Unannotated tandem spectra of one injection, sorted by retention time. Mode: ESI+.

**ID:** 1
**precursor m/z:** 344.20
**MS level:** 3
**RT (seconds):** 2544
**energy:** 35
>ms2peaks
(187.1937 310)
(196.9854 67)
(212.9184 24)
(215.0868 999)
(225.0570 28)
(243.0496 29)
(308.1325 26)
(316.1696 45)
(326.1368 250)
END

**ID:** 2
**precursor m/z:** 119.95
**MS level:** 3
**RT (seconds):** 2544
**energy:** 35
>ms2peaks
(92.8783 999)
(102.9487 944)
END

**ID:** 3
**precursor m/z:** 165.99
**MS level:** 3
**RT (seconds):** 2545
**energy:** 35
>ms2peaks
(119.9369 999)
(148.0340 23)
(148.9325 109)
END

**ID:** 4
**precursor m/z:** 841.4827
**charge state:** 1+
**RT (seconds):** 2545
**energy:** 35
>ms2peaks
(351.3414 22)
(563.3785 286)
(629.4337 999)
END

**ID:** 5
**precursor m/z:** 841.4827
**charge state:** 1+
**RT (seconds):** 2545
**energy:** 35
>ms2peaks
(563.3940 313)
(564.5438 85)
(629.4459 999)
(630.4134 327)
END

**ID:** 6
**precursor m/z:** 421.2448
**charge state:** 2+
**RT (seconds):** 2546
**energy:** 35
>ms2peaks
(185.1155 78)
(213.0367 181)
(279.1697 356)
(315.1686 224)
(532.4727 23)
(563.4043 979)
(629.3997 999)
(660.5603 36)
END

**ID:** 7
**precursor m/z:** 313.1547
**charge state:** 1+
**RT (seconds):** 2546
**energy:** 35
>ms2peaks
(119.9424 999)
(166.0647 466)
(267.1256 249)
(294.9860 91)
(296.1121 38)
END

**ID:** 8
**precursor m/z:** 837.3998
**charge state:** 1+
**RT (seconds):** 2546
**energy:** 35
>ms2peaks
(345.1559 77)
(460.2061 96)
(487.3527 75)
(537.3915 68)
(538.1912 111)
(545.3549 111)
(555.2451 320)
(556.2329 90)
(572.6617 144)
(573.3060 999)
(589.3063 77)
(621.4129 360)
(684.3093 85)
(685.3082 65)
(702.3184 399)
(720.4348 688)
(801.3277 92)
(819.3503 237)
END

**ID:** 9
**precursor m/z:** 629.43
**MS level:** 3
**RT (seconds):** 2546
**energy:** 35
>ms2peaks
(226.1660 39)
(252.0941 40)
(254.1945 30)
(279.1111 78)
(323.2057 449)
(351.1956 999)
(420.3602 20)
(448.2360 22)
(466.3726 53)
(532.2880 79)
(542.3035 33)
END

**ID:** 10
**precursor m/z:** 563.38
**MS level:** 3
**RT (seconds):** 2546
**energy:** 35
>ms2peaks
(252.1951 45)
(254.2369 30)
(269.1691 26)
(323.2990 136)
(351.3058 486)
(365.2249 22)
(422.3719 59)
(434.4414 48)
(438.4370 31)
(450.2828 683)
(464.4073 127)
(466.3820 63)
(518.2964 21)
(535.4681 999)
(545.5515 139)
END

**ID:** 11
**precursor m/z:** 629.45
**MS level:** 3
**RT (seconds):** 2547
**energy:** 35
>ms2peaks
(226.1446 31)
(252.1015 60)
(254.2105 35)
(279.2072 91)
(323.2397 486)
(324.2035 25)
(351.2396 999)
(352.2538 30)
(448.3892 27)
(466.4204 62)
(532.2575 85)
(542.2902 44)
END

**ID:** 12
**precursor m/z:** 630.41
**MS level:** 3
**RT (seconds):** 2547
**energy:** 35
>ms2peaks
(226.2007 44)
(227.0579 25)
(252.0745 73)
(253.4987 32)
(264.0768 25)
(279.1193 83)
(323.2380 339)
(324.2515 294)
(351.2040 999)
(352.2344 709)
(449.3701 29)
(466.3117 28)
(467.3925 53)
(532.3149 63)
(533.2416 72)
(542.2003 33)
(543.5064 45)
(612.3026 28)
END

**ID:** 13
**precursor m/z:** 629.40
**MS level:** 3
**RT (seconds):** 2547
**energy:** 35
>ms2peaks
(226.1315 24)
(252.1759 79)
(254.1240 26)
(279.1458 74)
(323.2518 426)
(351.2841 999)
(448.2332 25)
(466.2624 73)
(532.3677 101)
(542.5057 47)
(611.4737 30)
END

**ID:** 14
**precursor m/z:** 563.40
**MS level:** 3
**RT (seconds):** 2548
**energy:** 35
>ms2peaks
(269.1960 33)
(323.2622 174)
(351.2828 573)
(365.3318 22)
(422.3440 36)
(434.2833 56)
(449.6937 111)
(450.4083 598)
(464.3738 110)
(466.4460 97)
(518.3730 23)
(519.6208 28)
(535.4298 999)
(545.2941 70)
END

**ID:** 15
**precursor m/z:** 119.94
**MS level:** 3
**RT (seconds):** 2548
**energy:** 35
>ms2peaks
(93.1165 616)
(94.1152 999)
(103.0982 448)
END

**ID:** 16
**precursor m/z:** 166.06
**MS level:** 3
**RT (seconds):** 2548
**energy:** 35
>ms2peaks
(120.0372 999)
(148.9503 106)
END

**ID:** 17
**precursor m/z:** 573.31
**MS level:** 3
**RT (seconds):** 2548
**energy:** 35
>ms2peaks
(216.7711 71)
(292.3091 110)
(311.2327 208)
(312.1351 241)
(345.2438 502)
(355.1053 72)
(398.3859 63)
(423.2980 96)
(427.5350 158)
(434.4200 59)
(442.1621 149)
(459.4658 55)
(469.4777 134)
(492.4832 90)
(520.3666 109)
(538.3560 322)
(555.4597 999)
(556.3946 330)
END

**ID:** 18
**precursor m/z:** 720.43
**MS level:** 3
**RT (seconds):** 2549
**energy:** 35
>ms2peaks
(450.6788 53)
(459.2486 114)
(474.4326 59)
(487.1122 108)
(508.9300 90)
(538.1906 124)
(555.4033 64)
(556.7540 67)
(574.0658 92)
(589.3642 259)
(592.5589 103)
(657.3747 75)
(666.3422 87)
(684.1044 171)
(685.3892 276)
(692.3173 172)
(702.3256 999)
(703.4483 220)
END

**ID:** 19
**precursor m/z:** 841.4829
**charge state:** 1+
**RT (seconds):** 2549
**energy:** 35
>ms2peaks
(563.4538 308)
(564.4130 69)
(629.4271 999)
(630.4156 313)
END

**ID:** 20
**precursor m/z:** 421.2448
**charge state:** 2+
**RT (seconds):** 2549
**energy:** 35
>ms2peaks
(185.0847 50)
(212.9902 175)
(279.1381 412)
(315.2509 195)
(351.2794 28)
(532.3096 20)
(563.3833 967)
(629.4006 999)
(660.5388 43)
END

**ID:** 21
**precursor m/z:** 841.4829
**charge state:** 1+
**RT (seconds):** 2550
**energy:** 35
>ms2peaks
(563.4048 158)
(564.3959 286)
(565.5460 46)
(629.4608 378)
(630.4368 999)
(631.4716 242)
END

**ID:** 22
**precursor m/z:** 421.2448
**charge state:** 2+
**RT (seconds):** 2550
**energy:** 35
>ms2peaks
(185.1095 70)
(213.0236 281)
(214.0819 21)
(279.1445 423)
(280.2022 34)
(315.2604 302)
(330.8603 30)
(532.4012 28)
(563.3796 999)
(564.3956 240)
(629.3911 944)
(630.4023 253)
(660.5441 44)
END

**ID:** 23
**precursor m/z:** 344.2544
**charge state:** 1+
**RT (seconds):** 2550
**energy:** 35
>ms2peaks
(185.0226 118)
(213.0270 999)
(326.1362 21)
END

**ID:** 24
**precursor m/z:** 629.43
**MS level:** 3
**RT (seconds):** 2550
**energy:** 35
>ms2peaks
(226.1912 28)
(252.1325 40)
(254.0901 27)
(279.1283 76)
(323.2202 446)
(351.2280 999)
(352.2084 22)
(448.1805 29)
(466.3627 55)
(532.3953 95)
(542.3875 41)
(611.3622 24)
END

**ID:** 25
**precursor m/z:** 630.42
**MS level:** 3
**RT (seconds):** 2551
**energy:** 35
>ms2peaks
(226.0477 30)
(252.1906 44)
(254.1230 28)
(279.1917 68)
(280.2134 40)
(323.2971 398)
(324.3441 223)
(351.2222 999)
(352.2645 594)
(448.4766 24)
(466.3019 50)
(467.3885 53)
(532.4554 45)
(533.4337 105)
(542.5042 21)
(543.4501 50)
END

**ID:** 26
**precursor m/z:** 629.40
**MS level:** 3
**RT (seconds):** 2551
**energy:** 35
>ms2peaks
(225.8952 33)
(252.1213 31)
(253.9991 32)
(279.1848 129)
(323.2829 387)
(351.2571 999)
(420.5605 22)
(466.3044 55)
(532.2886 86)
END

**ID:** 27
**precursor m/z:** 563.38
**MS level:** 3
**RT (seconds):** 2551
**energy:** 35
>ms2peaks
(252.1829 25)
(254.1479 37)
(269.1820 26)
(323.2874 128)
(351.1477 453)
(353.2076 20)
(422.3136 37)
(434.4133 33)
(450.2094 687)
(464.3014 66)
(466.3010 97)
(518.4227 22)
(535.4594 999)
(545.4894 74)
END

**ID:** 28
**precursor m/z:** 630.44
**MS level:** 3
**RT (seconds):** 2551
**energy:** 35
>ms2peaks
(195.9818 25)
(226.0073 53)
(252.1165 25)
(253.2888 21)
(254.1643 38)
(255.1658 20)
(279.1293 39)
(280.2624 53)
(323.1937 325)
(324.2325 386)
(351.2441 721)
(352.2088 999)
(353.3168 22)
(467.4562 28)
(533.3727 124)
(543.4379 75)
(612.5009 49)
END

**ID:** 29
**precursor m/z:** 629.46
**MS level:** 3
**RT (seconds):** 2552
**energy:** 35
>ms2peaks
(226.0233 64)
(252.2015 78)
(253.3453 26)
(279.1882 46)
(280.0896 31)
(323.1815 374)
(324.2736 178)
(351.2913 999)
(352.2485 412)
(421.3171 21)
(466.3472 34)
(532.3613 37)
(542.9868 27)
END

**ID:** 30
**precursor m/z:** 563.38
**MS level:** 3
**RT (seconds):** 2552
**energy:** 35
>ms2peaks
(252.0350 36)
(254.1931 42)
(269.1729 40)
(323.3000 107)
(351.2300 505)
(353.3702 22)
(422.4500 31)
(434.2936 53)
(450.2644 617)
(464.3293 75)
(466.3434 45)
(474.3593 32)
(519.3094 38)
(535.4200 999)
(545.4085 87)
END

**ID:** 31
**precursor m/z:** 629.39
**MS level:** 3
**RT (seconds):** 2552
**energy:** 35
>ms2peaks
(195.2975 31)
(226.2560 50)
(236.1858 28)
(252.0520 57)
(254.0610 54)
(279.2135 84)
(323.3367 394)
(324.4461 33)
(351.2067 999)
(352.2736 40)
(420.5922 20)
(448.2633 48)
(466.2997 51)
(532.4293 94)
(542.4134 43)
END

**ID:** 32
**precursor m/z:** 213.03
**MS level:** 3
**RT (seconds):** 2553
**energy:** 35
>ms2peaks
(185.0067 999)
END

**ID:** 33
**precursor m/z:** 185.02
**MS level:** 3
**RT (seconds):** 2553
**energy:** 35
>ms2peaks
(71.9100 267)
(85.9874 999)
(100.0490 114)
(156.8795 111)
END

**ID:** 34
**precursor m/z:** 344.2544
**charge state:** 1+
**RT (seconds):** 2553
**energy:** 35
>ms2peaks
(185.1150 122)
(213.0038 999)
(325.9852 31)
END

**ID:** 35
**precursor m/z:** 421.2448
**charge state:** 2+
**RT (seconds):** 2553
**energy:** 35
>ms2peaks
(185.1221 75)
(213.1062 232)
(279.1829 435)
(315.1372 203)
(330.6270 26)
(351.2523 24)
(532.3702 24)
(563.4664 953)
(629.4066 999)
END

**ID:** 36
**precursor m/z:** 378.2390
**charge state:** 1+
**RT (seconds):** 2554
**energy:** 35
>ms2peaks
(233.1653 89)
(261.0385 999)
(265.2507 24)
(360.1700 28)
END

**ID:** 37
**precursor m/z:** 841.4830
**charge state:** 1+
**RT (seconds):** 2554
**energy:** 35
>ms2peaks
(563.4796 125)
(564.4066 264)
(565.4832 118)
(629.4125 304)
(630.4100 999)
(631.4195 559)
END

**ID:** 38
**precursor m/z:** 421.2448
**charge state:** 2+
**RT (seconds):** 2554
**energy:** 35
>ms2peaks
(185.0131 92)
(212.9683 287)
(279.1455 470)
(280.1028 46)
(315.3001 257)
(351.2489 23)
(563.3958 999)
(564.4611 327)
(629.4550 972)
(630.5024 287)
(660.4269 46)
END

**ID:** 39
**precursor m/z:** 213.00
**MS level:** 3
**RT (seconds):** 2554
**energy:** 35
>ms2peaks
(185.0574 999)
END

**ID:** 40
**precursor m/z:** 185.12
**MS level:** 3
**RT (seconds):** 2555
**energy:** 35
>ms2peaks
(54.9751 22)
(71.9068 232)
(85.9818 999)
(99.9865 59)
(141.0033 33)
(156.7594 83)
END

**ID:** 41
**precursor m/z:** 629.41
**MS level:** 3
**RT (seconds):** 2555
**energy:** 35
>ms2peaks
(226.1582 39)
(252.2623 29)
(279.2841 94)
(323.2969 376)
(351.2377 999)
(420.2726 20)
(466.4043 58)
(532.3493 77)
(542.3588 37)
(611.3830 24)
END

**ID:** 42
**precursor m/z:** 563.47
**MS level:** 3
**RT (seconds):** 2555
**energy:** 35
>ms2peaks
(210.9973 27)
(252.1346 39)
(253.9383 28)
(269.1716 34)
(310.2501 21)
(323.3532 68)
(351.2092 595)
(379.2749 26)
(422.2916 35)
(434.3679 49)
(450.2909 761)
(464.3401 240)
(466.3873 172)
(494.0606 52)
(535.5132 999)
(545.3416 98)
END

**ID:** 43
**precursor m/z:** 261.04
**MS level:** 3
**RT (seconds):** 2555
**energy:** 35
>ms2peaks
(233.0881 999)
END

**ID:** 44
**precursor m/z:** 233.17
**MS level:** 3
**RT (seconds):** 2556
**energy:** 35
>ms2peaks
(85.9107 197)
(120.0310 999)
(204.7205 37)
END

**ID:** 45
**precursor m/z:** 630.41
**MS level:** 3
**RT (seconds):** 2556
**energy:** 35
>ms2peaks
(226.1107 52)
(227.1251 30)
(252.1702 67)
(253.1932 20)
(254.1509 23)
(279.2269 99)
(280.2871 29)
(323.2270 497)
(324.3227 324)
(351.2098 999)
(352.2355 839)
(449.4083 28)
(466.4083 40)
(467.4018 42)
(532.3455 34)
(533.3327 115)
(543.3001 57)
(612.4018 28)
END

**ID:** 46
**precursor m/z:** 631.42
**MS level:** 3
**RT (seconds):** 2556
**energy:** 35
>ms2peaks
(252.3001 46)
(253.1770 62)
(254.4869 54)
(255.1427 46)
(279.2097 33)
(280.9869 42)
(323.2523 331)
(324.2047 477)
(325.3662 300)
(351.1766 759)
(352.2383 845)
(353.3353 999)
(449.1765 46)
(450.3757 44)
(467.2430 53)
(533.7329 151)
(534.4809 170)
(544.4581 93)
END

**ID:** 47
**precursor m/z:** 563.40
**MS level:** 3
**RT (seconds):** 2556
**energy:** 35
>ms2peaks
(269.1284 48)
(323.3164 224)
(351.2916 512)
(422.3649 47)
(432.4185 27)
(434.2532 65)
(450.3471 841)
(464.3956 100)
(466.5106 96)
(494.3738 23)
(518.6381 22)
(519.5504 27)
(535.5099 999)
(545.3874 96)
END

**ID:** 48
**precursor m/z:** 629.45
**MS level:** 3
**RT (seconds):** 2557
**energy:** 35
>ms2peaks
(226.0670 42)
(251.9021 54)
(254.1615 48)
(279.1608 74)
(322.6487 29)
(323.2766 415)
(351.2198 999)
(352.1719 43)
(448.3663 27)
(466.3792 50)
(532.2968 69)
(542.4825 51)
(611.6196 22)
END

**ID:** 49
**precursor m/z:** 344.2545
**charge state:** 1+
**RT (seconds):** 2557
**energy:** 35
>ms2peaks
(185.0326 122)
(213.0202 999)
(326.1339 23)
END

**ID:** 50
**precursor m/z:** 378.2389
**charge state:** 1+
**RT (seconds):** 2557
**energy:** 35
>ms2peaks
(233.1066 93)
(261.1061 999)
(265.2199 20)
(360.0762 26)
END

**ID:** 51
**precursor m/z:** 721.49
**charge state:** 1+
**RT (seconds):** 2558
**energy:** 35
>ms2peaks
(378.1406 190)
(461.3391 129)
(574.4128 188)
(588.2172 166)
(606.3627 141)
(611.4827 135)
(628.5690 188)
(659.5532 127)
(667.3692 145)
(676.2984 999)
(677.1659 119)
(692.6841 140)
(693.5644 159)
(695.9360 120)
(703.4601 445)
(704.3917 241)
(711.0334 120)
(712.2772 270)
END

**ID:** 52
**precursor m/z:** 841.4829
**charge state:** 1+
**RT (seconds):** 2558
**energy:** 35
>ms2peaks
(563.4246 99)
(564.4228 277)
(565.4793 79)
(629.4230 343)
(630.3837 999)
(631.3861 417)
END

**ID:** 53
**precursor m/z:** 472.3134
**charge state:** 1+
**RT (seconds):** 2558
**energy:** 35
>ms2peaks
(166.0628 25)
(183.1069 20)
(187.0789 23)
(200.0995 49)
(211.1060 43)
(212.1480 73)
(227.0356 34)
(228.0011 91)
(229.0336 219)
(246.1342 999)
(341.1412 374)
(342.1740 20)
(359.3107 39)
(426.2427 89)
(427.2426 72)
(454.2295 370)
(455.2588 192)
END

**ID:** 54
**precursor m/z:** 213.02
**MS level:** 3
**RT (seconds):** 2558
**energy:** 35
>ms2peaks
(185.1096 999)
END

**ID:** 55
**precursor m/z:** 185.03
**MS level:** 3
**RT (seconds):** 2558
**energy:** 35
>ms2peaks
(71.9968 216)
(85.9394 999)
(99.8707 91)
(156.0778 116)
(156.9106 76)
END

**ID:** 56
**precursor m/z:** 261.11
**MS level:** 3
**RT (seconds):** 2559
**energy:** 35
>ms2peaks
(233.0885 999)
END

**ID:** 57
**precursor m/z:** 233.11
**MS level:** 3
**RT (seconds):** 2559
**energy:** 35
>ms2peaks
(85.9544 422)
(120.0483 999)
(204.6553 71)
END

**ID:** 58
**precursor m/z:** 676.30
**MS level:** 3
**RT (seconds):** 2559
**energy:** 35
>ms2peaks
(379.0665 362)
(512.4589 997)
(589.8164 294)
(658.5688 999)
END

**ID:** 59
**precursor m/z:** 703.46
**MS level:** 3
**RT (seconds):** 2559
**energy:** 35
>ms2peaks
(294.4837 601)
(374.1890 810)
(377.2515 491)
(409.2736 324)
(425.0793 724)
(434.2565 239)
(445.1761 355)
(447.2485 237)
(506.5147 254)
(520.1598 353)
(527.4151 469)
(572.1748 999)
(596.4769 272)
(608.2169 367)
(656.9055 354)
(658.5654 969)
(669.1467 344)
(685.2938 236)
END

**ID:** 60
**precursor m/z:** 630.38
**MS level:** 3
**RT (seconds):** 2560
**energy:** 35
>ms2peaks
(226.1642 47)
(252.1846 62)
(253.0756 37)
(254.0544 36)
(279.0833 63)
(280.1684 45)
(323.2416 458)
(324.2531 317)
(351.2300 999)
(352.2401 815)
(449.4670 37)
(466.3356 34)
(467.3657 47)
(532.3124 57)
(533.3537 97)
(542.4012 27)
(543.4749 48)
END

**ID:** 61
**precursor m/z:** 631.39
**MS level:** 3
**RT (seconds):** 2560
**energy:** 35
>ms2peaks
(197.2551 31)
(226.2262 65)
(252.1571 80)
(253.0435 42)
(279.1013 44)
(280.0165 59)
(323.3024 255)
(324.3055 555)
(325.2086 253)
(333.2343 32)
(351.1960 617)
(352.3433 999)
(353.3220 951)
(467.9944 86)
(516.3134 53)
(533.4033 61)
(534.2953 138)
(544.6096 77)
END

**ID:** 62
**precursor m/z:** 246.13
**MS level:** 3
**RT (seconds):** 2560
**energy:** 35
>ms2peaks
(200.1066 68)
(211.0981 79)
(212.1490 27)
(228.0147 735)
(229.0178 999)
END

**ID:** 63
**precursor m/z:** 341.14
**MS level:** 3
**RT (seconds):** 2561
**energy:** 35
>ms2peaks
(183.2174 22)
(199.1483 351)
(227.0197 999)
(228.1201 32)
(236.9753 30)
(256.1221 244)
(296.1560 212)
(313.1080 63)
(323.2078 135)
(324.2875 112)
END

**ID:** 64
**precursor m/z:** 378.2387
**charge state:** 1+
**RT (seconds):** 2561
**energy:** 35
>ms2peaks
(233.0973 90)
(261.0623 999)
(265.2154 24)
(360.1480 25)
END

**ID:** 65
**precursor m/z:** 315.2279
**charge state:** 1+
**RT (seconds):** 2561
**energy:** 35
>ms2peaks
(156.0533 999)
(269.1149 60)
(297.2097 58)
END

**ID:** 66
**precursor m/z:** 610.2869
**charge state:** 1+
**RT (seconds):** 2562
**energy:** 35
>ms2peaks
(227.1239 61)
(392.2225 999)
(445.2750 72)
(452.3284 54)
(462.9037 26)
(511.8492 43)
(592.3118 44)
END

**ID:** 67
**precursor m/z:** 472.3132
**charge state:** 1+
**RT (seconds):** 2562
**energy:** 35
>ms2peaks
(166.0627 27)
(187.0236 41)
(200.1590 60)
(211.0939 52)
(212.1321 77)
(226.9816 58)
(228.1071 136)
(229.1026 174)
(246.1019 999)
(341.1991 441)
(342.2162 49)
(359.2527 31)
(426.1924 89)
(427.2552 87)
(454.2480 438)
(455.1884 195)
END

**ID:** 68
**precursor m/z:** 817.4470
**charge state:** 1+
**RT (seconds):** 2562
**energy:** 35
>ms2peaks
(495.2540 27)
(501.5712 39)
(506.4756 33)
(516.5514 22)
(558.4932 32)
(579.2535 24)
(604.7136 56)
(605.4280 999)
(615.6479 23)
(643.1641 27)
(686.2590 22)
(700.4067 98)
(704.3694 26)
(759.5975 32)
(760.6163 56)
(796.4063 23)
(798.7712 48)
(799.6157 62)
END

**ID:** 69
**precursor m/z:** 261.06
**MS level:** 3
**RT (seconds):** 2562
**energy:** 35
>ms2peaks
(233.0963 999)
END

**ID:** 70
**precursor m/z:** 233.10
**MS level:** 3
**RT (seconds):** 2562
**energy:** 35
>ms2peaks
(86.0015 366)
(119.9970 999)
(204.3738 50)
END

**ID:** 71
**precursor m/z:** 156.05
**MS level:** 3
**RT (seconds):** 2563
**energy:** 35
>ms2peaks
(68.9444 57)
(69.9596 127)
(70.9709 27)
(72.0490 27)
(81.9392 83)
(84.8912 33)
(85.9403 47)
(87.9416 999)
(95.9916 81)
(97.0464 36)
(99.9686 496)
(114.0728 75)
(121.0411 72)
(128.0971 172)
(136.0789 161)
(138.1091 779)
(139.1817 53)
END

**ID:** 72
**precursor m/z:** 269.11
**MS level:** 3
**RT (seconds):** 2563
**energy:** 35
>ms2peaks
(136.0110 21)
(138.0931 74)
(140.1276 164)
(153.0652 55)
(156.1146 999)
(208.1759 157)
(223.0728 88)
(224.0533 82)
(225.1715 46)
(250.9816 117)
(252.1512 83)
END

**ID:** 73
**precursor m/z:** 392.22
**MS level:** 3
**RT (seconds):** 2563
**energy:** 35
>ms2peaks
(199.1013 203)
(227.1093 999)
(277.1935 92)
(295.1044 79)
(374.1802 106)
END

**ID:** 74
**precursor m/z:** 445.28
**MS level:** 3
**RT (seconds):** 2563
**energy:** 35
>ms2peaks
(169.2758 61)
(199.1728 27)
(201.2294 81)
(227.1175 793)
(232.1359 37)
(249.0904 79)
(277.0982 392)
(285.1227 49)
(298.3458 306)
(316.2972 57)
(330.0305 51)
(358.4111 47)
(374.2415 274)
(376.2021 25)
(399.2309 37)
(401.3675 31)
(417.3027 999)
(427.2084 239)
END

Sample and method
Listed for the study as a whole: food metagenome, blank sample
Mass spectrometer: LTQ-FT (Thermo Fisher Scientific)
Sample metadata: organism: food metagenome; food: Natto
Study: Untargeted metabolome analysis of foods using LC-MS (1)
